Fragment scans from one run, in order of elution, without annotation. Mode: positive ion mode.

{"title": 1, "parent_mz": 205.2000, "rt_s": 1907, "peak_list": [[135.077,100],[121.089,76],[163.145,37],[123.080,34],[109.062,28],[95.030,18],[81.098,10],[93.089,7],[137.146,4],[85.108,3],[79.057,1],[161.079,1],[187.102,1],[113.099,1]]}

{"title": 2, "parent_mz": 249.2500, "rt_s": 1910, "peak_list": [[249.252,100],[136.121,7],[150.137,6],[151.141,5],[121.102,4],[193.188,4],[137.125,3],[122.106,3],[165.155,3],[240.152,2],[125.020,2]]}

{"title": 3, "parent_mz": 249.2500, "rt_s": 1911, "peak_list": [[150.152,100],[136.053,78],[165.119,71],[193.166,70],[122.134,63],[179.152,49],[164.142,43],[121.118,42],[178.075,41],[207.165,40],[135.159,36],[206.212,33],[149.116,18],[96.131,14],[139.106,13],[191.185,12],[177.180,9],[138.155,8],[220.255,8],[111.087,8],[207.783,6],[162.951,6]]}

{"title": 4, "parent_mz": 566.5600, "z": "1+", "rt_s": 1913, "peak_list": [[284.245,100],[283.262,100],[282.219,38],[285.304,34],[510.143,15],[457.177,6],[266.327,6],[248.275,5],[310.284,4],[549.482,3],[281.280,3],[179.154,2],[548.336,2],[504.418,2],[176.143,2],[328.742,2],[156.096,2],[534.262,2],[529.247,2],[214.220,2],[318.104,1],[247.302,1]]}

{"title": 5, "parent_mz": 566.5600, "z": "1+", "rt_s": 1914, "peak_list": [[284.286,100],[283.285,92],[285.289,43],[282.348,37],[510.029,24],[267.262,7],[531.136,7],[549.588,5],[457.267,4],[155.055,4],[548.493,4],[272.339,4],[336.069,3],[280.189,3],[520.455,3],[286.027,2],[215.197,2],[461.467,2],[324.223,2],[464.541,1],[334.954,1],[206.194,1]]}

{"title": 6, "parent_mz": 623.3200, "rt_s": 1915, "peak_list": [[623.329,100],[567.263,63],[434.255,40],[433.148,25],[511.221,23],[566.281,21],[510.214,17],[435.178,15],[417.123,12],[336.145,6],[272.215,6],[377.146,5],[605.346,5],[454.112,4],[337.237,4],[335.175,4],[509.272,4],[378.154,4],[279.065,3],[352.153,3],[242.241,3],[614.994,3]]}

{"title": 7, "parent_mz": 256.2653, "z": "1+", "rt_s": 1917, "peak_list": [[238.148,100],[239.145,25],[144.158,21],[116.139,20],[175.108,16],[172.091,13],[228.174,13],[185.054,12],[142.179,11],[191.154,10],[180.078,10],[246.220,9],[200.069,9],[70.985,8],[154.992,6],[237.291,5],[123.131,5],[140.024,5],[241.218,5],[219.195,4],[221.171,3]]}

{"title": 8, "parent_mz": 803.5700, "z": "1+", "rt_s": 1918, "peak_list": [[219.103,100],[220.119,73],[786.515,54],[785.590,22],[221.183,18],[522.307,11],[730.571,7],[729.943,7],[203.107,5],[561.235,4],[562.346,4],[662.581,4],[204.051,4],[505.080,3],[664.006,3],[674.519,3],[728.859,3],[560.367,2],[617.396,2],[709.404,2],[759.561,2],[523.321,2]]}

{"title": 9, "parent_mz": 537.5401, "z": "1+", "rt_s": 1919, "peak_list": [[282.248,100],[256.239,45],[520.205,17],[281.255,7],[504.132,6],[521.158,6],[282.930,6],[519.372,5],[265.249,3],[505.127,2],[247.251,2],[299.300,1]]}

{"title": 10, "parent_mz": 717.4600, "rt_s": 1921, "peak_list": [[700.448,100],[644.378,30],[699.508,15],[576.631,13],[191.122,7],[643.601,6],[532.451,5],[588.167,5],[410.074,4],[661.479,4],[184.058,4],[659.361,4],[685.508,2],[436.326,2],[527.749,2],[577.509,2],[701.518,2],[671.519,2],[642.564,2],[637.430,1],[531.667,1],[675.479,1]]}

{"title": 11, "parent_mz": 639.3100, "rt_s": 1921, "peak_list": [[583.253,100],[527.190,36],[582.250,24],[526.187,17],[639.315,14],[394.093,13],[395.094,10],[393.090,7],[337.026,5],[338.029,4],[433.159,3],[471.128,3],[525.185,3],[339.030,3],[147.117,2],[331.133,2],[470.125,2],[358.202,2],[377.093,2],[239.048,2],[387.195,1],[240.052,1]]}

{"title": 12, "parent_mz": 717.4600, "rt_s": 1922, "peak_list": [[700.502,100],[644.343,35],[699.754,26],[576.623,14],[191.092,11],[532.237,11],[661.515,6],[410.181,5],[436.344,4],[672.474,4],[657.207,4],[184.030,3],[698.847,3],[685.551,2],[508.407,2],[608.559,2],[660.511,2],[645.429,2],[709.135,2],[482.253,2],[434.171,2],[605.399,2]]}

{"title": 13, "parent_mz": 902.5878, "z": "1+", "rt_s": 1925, "peak_list": [[621.597,100],[551.138,26],[742.560,16],[605.529,16],[847.134,12],[866.620,12],[858.688,11],[840.489,10],[885.751,10],[603.612,9],[550.128,8],[738.071,8],[600.547,8],[436.947,6],[790.314,5],[622.747,5]]}

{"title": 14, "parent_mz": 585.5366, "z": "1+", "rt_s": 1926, "peak_list": [[568.459,100],[567.404,72],[219.168,58],[529.195,39],[542.395,33],[397.366,28],[528.146,26],[497.472,25],[353.386,23],[325.125,20],[262.095,19],[445.365,18],[543.444,18],[378.936,16],[293.290,16],[221.033,16],[442.491,15],[553.313,14],[364.143,14],[331.098,13],[201.137,13],[363.374,11]]}

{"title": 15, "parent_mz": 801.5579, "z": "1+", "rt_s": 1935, "peak_list": [[219.171,100],[784.503,26],[783.663,11],[728.586,6],[203.112,5],[560.154,4],[727.903,3],[504.243,2],[448.194,1],[782.271,1],[616.175,1],[672.306,1]]}

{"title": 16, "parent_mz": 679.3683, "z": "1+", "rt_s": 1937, "peak_list": [[398.287,100],[621.505,46],[661.175,37],[670.993,34],[662.498,22],[658.327,16],[493.374,15],[623.514,14],[617.379,13],[437.455,12],[185.087,12],[533.500,12],[509.584,11],[325.277,8],[245.140,8],[199.127,7],[643.647,7],[379.361,7],[184.096,7],[375.133,7],[484.540,7],[647.669,6]]}

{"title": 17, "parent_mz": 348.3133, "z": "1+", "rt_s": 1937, "peak_list": [[101.024,100],[123.118,74],[97.106,72],[117.072,72],[130.894,67],[284.347,66],[116.013,64]]}

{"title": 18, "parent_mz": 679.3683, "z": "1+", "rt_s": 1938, "peak_list": [[398.228,100],[661.423,96],[662.616,51],[621.356,41],[221.979,18],[528.498,18],[670.886,17],[643.475,16],[589.644,16],[538.861,15],[505.609,15],[490.554,15],[423.217,14],[660.511,14],[491.454,14],[550.295,14],[461.253,13],[239.204,13],[623.531,13],[472.296,12],[473.201,12],[489.287,12]]}

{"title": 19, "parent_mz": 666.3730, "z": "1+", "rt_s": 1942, "peak_list": [[621.315,100],[509.189,42],[565.252,14],[335.180,11],[279.117,10],[453.126,9],[271.208,7],[433.158,7],[223.054,4],[215.145,3],[213.165,1],[193.042,1],[377.092,1],[241.197,1]]}

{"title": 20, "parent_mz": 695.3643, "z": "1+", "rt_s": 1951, "peak_list": [[678.378,100],[639.243,99],[637.404,83],[677.410,80],[660.594,78],[663.523,63],[686.697,48],[610.312,43],[622.600,42],[311.309,40],[482.245,33],[312.350,23],[538.240,21],[581.306,21],[652.326,20],[669.738,19],[654.619,18],[524.552,17],[439.227,16],[385.464,16],[193.123,15],[572.475,15]]}

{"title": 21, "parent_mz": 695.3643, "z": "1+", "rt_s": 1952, "peak_list": [[677.351,100],[639.473,60],[622.400,52],[678.488,45],[660.329,27],[636.691,27],[507.469,26],[687.074,23],[637.398,21],[219.197,17],[479.357,16],[603.713,15],[621.339,14],[589.663,14],[610.430,14],[659.289,13],[506.551,13],[571.612,12],[658.539,12],[604.580,12],[414.139,12],[607.235,11]]}

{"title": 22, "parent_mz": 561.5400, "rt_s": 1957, "peak_list": [[280.296,100],[544.541,75],[282.335,68],[543.488,51],[553.039,27],[501.386,26],[461.344,26],[443.390,25],[313.092,22],[526.593,22],[559.392,16],[473.380,16],[503.156,16],[508.558,16],[530.390,16],[505.519,15],[517.547,15],[432.443,14],[460.674,13],[207.173,11],[509.570,11],[459.449,11]]}

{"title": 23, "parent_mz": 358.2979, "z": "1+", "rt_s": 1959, "peak_list": [[116.054,100],[191.107,45],[229.974,35],[227.024,32],[211.029,22],[216.890,19],[155.867,14],[289.225,13]]}

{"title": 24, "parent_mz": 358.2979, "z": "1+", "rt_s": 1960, "peak_list": [[341.230,100],[261.020,20],[192.951,17],[340.139,16],[341.903,14],[191.157,9],[266.299,8],[313.152,8],[179.052,4],[194.993,4],[265.303,3],[284.126,3],[330.180,3],[275.838,3],[323.373,3],[209.007,3],[204.068,3],[239.139,3],[298.173,3],[302.323,3],[342.910,3],[312.382,2]]}

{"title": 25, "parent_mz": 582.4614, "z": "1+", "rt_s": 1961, "peak_list": [[283.265,100],[526.187,31],[394.093,9],[393.089,9],[337.026,6],[133.087,6],[525.184,5],[470.125,4],[338.029,4],[469.123,2],[301.255,1],[147.118,1],[239.049,1],[177.113,1]]}

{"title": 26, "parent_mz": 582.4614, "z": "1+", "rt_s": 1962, "peak_list": [[565.461,100],[526.264,92],[283.280,24],[525.257,16],[527.230,9],[566.127,2],[470.198,1],[564.015,1]]}

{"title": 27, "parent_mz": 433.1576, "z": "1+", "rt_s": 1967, "peak_list": [[377.116,100],[335.186,46],[321.007,32],[279.094,31],[244.990,12],[215.140,12],[223.033,9],[271.252,8],[415.373,5],[322.957,4],[416.364,3],[227.026,3],[378.208,2],[313.269,2],[159.134,2],[321.814,1],[205.051,1],[187.112,1],[369.289,1]]}

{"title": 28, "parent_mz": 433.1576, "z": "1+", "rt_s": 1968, "peak_list": [[377.071,100],[335.163,45],[320.992,32],[279.099,25],[245.042,11],[215.128,8],[223.063,8],[271.184,7],[415.382,5],[226.971,2],[322.883,2],[159.069,2],[378.157,2],[313.197,2],[147.100,2],[414.505,1],[205.051,1],[187.116,1],[416.407,1],[345.053,1],[193.117,1]]}

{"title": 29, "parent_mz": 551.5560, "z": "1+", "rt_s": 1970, "peak_list": [[282.261,100],[533.511,40],[534.301,20],[495.323,19],[184.111,12],[491.443,11],[295.198,10],[493.268,8],[211.174,8],[479.527,7],[542.448,7],[477.336,6],[460.553,6],[223.015,6],[496.207,6],[422.460,5],[409.461,5],[515.609,4],[459.128,4],[380.275,4],[209.109,4],[287.193,4]]}

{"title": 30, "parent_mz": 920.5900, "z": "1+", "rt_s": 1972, "peak_list": [[638.335,100],[639.372,91],[637.295,24],[903.609,9],[583.388,6],[855.574,6],[885.069,5],[726.516,5],[876.694,4],[279.026,3],[918.869,3],[582.495,3],[337.132,3],[640.239,3],[282.188,2],[729.166,2],[779.655,2],[871.694,2],[312.356,2],[644.539,2],[902.420,1],[588.859,1]]}

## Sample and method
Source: Mus musculus
Instrument: LTQ Orbitrap Velos
Preparation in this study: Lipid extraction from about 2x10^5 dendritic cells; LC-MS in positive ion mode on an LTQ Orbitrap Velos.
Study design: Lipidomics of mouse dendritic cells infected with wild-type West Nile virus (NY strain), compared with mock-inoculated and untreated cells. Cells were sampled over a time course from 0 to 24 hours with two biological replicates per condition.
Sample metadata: treatment: West Nile virus wild type (WNV-NY); material: dendritic cells; method: lipidomics, positive mode, LTQ Orbitrap Velos; time: 8 h
Project: Mouse dendritic cell lipidome response to wild-type West Nile virus (WNV-NY)
Tags: omics, proteomics, West Nile virus
